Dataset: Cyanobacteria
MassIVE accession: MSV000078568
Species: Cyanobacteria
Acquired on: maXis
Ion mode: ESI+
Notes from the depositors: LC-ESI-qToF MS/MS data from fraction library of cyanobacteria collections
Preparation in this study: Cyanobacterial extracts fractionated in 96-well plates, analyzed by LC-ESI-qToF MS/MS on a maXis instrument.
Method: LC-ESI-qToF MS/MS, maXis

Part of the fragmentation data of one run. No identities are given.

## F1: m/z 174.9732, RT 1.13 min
106.998[1000]
146.007[993]
116.006[987]
137.000[552]
156.963[465]
97.994[377]
125.010[241]
174.972[238]
138.950[182]
117.004[172]
98.992[163]
137.999[135]
158.965[129]
147.005[126]
107.999[95]
156.989[92]
132.054[88]
157.973[88]
116.981[84]
155.015[82]
108.993[79]
141.037[79]
118.001[77]
89.977[75]
115.126[75]
128.953[75]
173.080[75]
120.005[74]
152.953[72]
101.004[71]
135.943[71]
134.974[68]
129.999[64]
137.974[64]
93.040[62]
111.995[62]

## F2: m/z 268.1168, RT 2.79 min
250.105[1000]
268.114[938]
222.111[318]
166.083[185]
176.069[106]
266.097[83]
223.114[46]
251.113[45]
249.153[38]
254.142[37]
92.050[35]
257.944[33]
218.118[31]
129.077[30]
249.999[30]
257.072[30]
258.162[30]
248.952[30]
174.089[29]
188.045[29]
191.026[28]
248.099[28]
238.144[27]
156.100[26]
177.064[26]
253.113[26]
145.103[26]
231.174[25]
266.140[24]
124.008[24]
229.067[24]
247.034[24]
249.112[24]
142.088[23]
160.074[23]
247.259[23]

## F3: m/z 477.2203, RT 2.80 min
250.106[1000]
475.325[132]
251.108[129]
250.149[59]
305.879[46]
338.907[41]
122.074[40]
154.941[39]
291.116[38]
415.139[37]
432.014[37]
441.101[34]
291.063[33]
457.235[33]
223.153[33]
120.044[32]
137.920[32]
249.153[31]
282.148[31]
361.160[31]
349.910[30]
439.209[30]
171.082[30]
252.114[30]
265.096[30]
185.079[29]
357.000[29]
474.156[29]
360.163[28]
475.180[28]
379.087[27]
406.843[27]
253.108[27]

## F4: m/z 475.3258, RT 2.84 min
475.324[1000]
250.105[303]
251.109[111]
367.001[72]
253.064[70]
143.094[64]
357.682[64]
472.263[64]
377.152[62]
473.754[62]
261.082[61]
282.135[61]
394.485[60]
328.097[59]
361.161[59]
367.219[59]
380.084[59]
401.852[59]
333.139[58]
220.985[57]
374.902[56]
189.081[55]
255.161[54]
278.170[54]
380.899[54]
188.084[53]
268.109[53]
460.274[53]
472.762[53]
249.068[52]
321.087[52]
137.094[50]
306.029[50]
231.144[48]
332.184[48]
404.082[48]

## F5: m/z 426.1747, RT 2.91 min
426.174[1000]
408.164[449]
380.164[180]
424.229[180]
336.141[166]
409.164[143]
222.073[122]
308.139[122]
424.157[104]
324.143[85]
329.144[74]
139.021[73]
250.112[73]
194.077[72]
337.148[70]
321.073[69]
263.126[68]
133.087[67]
216.959[67]
303.101[65]
136.066[64]
300.221[64]
408.245[63]
379.114[62]
410.178[62]
281.063[61]
242.079[60]
263.159[59]
274.055[59]
151.068[57]
112.033[56]
152.073[56]
176.068[56]
382.170[56]
162.985[55]
190.079[55]

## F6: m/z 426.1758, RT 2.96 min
426.173[1000]
408.163[307]
380.166[116]
222.071[74]
336.142[66]
409.166[56]
308.148[55]
410.165[28]
424.157[25]
252.117[24]
194.080[21]
423.204[21]
381.172[18]
324.143[15]
176.065[13]
138.049[13]
223.077[12]
309.150[12]
253.061[11]
424.235[11]
310.105[10]
370.118[10]
257.826[9]
330.988[9]
355.156[9]
270.123[9]
296.073[8]
408.088[8]
423.234[8]
134.102[8]
238.051[8]
259.180[8]
209.052[8]
240.116[8]
303.086[8]
351.180[8]

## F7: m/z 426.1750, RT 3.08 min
426.174[1000]
380.167[612]
408.160[515]
424.153[222]
423.236[208]
381.165[202]
194.078[166]
336.141[135]
310.157[118]
308.146[105]
324.144[105]
409.167[95]
216.906[81]
411.687[80]
349.106[76]
285.064[74]
337.198[74]
366.151[74]
187.132[71]
194.159[71]
295.057[71]
198.128[70]
231.074[69]
302.160[69]
120.057[67]
248.086[67]
250.111[67]
307.200[67]
416.787[67]
367.676[66]
416.681[66]
145.102[65]
163.069[65]
342.091[65]
408.289[65]
415.228[65]

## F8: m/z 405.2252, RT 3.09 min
405.228[1000]
222.073[513]
336.144[513]
403.203[365]
159.045[240]
403.262[227]
322.905[204]
191.076[184]
246.071[184]
212.033[168]
244.108[168]
165.093[164]
245.114[164]
80.094[161]
368.135[161]
247.197[158]
369.955[158]
125.099[155]
250.175[155]
275.120[155]
329.154[155]
337.062[151]
385.205[148]
144.081[145]
154.087[145]
163.112[145]
343.041[145]
175.911[141]
239.128[141]
247.075[141]
332.104[141]
237.113[138]
177.091[135]
242.079[135]
213.095[132]
303.197[132]

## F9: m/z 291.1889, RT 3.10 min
291.187[1000]
105.069[230]
275.199[197]
289.208[122]
289.138[119]
171.103[109]
187.134[104]
167.105[101]
161.136[98]
147.117[94]
164.077[91]
274.182[91]
262.143[89]
163.079[88]
183.116[88]
186.115[88]
230.168[86]
154.102[84]
130.999[81]
229.190[81]
181.019[79]
223.106[79]
233.197[79]
273.131[79]
191.107[78]
144.088[76]
91.051[75]
106.073[75]
148.038[75]
159.091[75]
163.122[75]
220.101[75]
249.034[73]
269.107[73]
271.102[73]
141.070[71]

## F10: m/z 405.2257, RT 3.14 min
403.206[1000]
222.075[850]
405.223[747]
154.087[699]
336.141[602]
252.134[479]
201.075[339]
105.081[323]
182.086[312]
305.100[312]
104.080[301]
193.051[301]
190.139[296]
221.121[296]
187.127[290]
263.119[290]
352.245[290]
352.742[285]
341.182[280]
293.064[274]
111.077[263]
236.045[263]
175.105[258]
185.044[258]
332.090[258]
242.153[253]
278.187[242]
292.206[242]
339.174[242]
359.238[242]
205.151[237]
229.094[237]
233.122[237]
243.074[237]
290.083[237]
302.155[237]

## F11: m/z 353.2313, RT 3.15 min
353.229[1000]
351.214[250]
275.032[92]
287.092[85]
246.150[82]
214.078[76]
238.058[75]
262.197[73]
351.270[71]
324.681[69]
337.362[65]
95.114[64]
150.047[63]
107.059[62]
152.068[62]
166.082[62]
235.070[62]
277.921[62]
335.194[62]
233.063[61]
183.116[59]
134.067[58]
255.095[58]
311.049[58]
218.180[57]
319.207[57]
236.200[56]
135.120[54]
107.088[53]
199.073[52]
247.084[51]
266.098[51]
292.192[51]
265.067[48]
267.067[48]
271.079[48]

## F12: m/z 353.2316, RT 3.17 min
353.228[1000]
351.210[293]
287.094[87]
351.136[80]
277.192[78]
229.133[70]
275.105[66]
171.100[65]
237.162[61]
53.895[60]
131.081[60]
295.115[60]
121.102[59]
220.107[58]
255.132[58]
337.149[57]
275.166[56]
203.128[54]
205.043[53]
349.329[53]
241.092[52]
274.152[51]
281.079[51]
313.211[51]
242.166[50]
293.135[50]
338.192[50]
323.073[49]
350.159[49]
135.046[48]
147.105[48]
177.096[48]
234.021[48]
141.091[47]
177.149[47]
205.128[47]
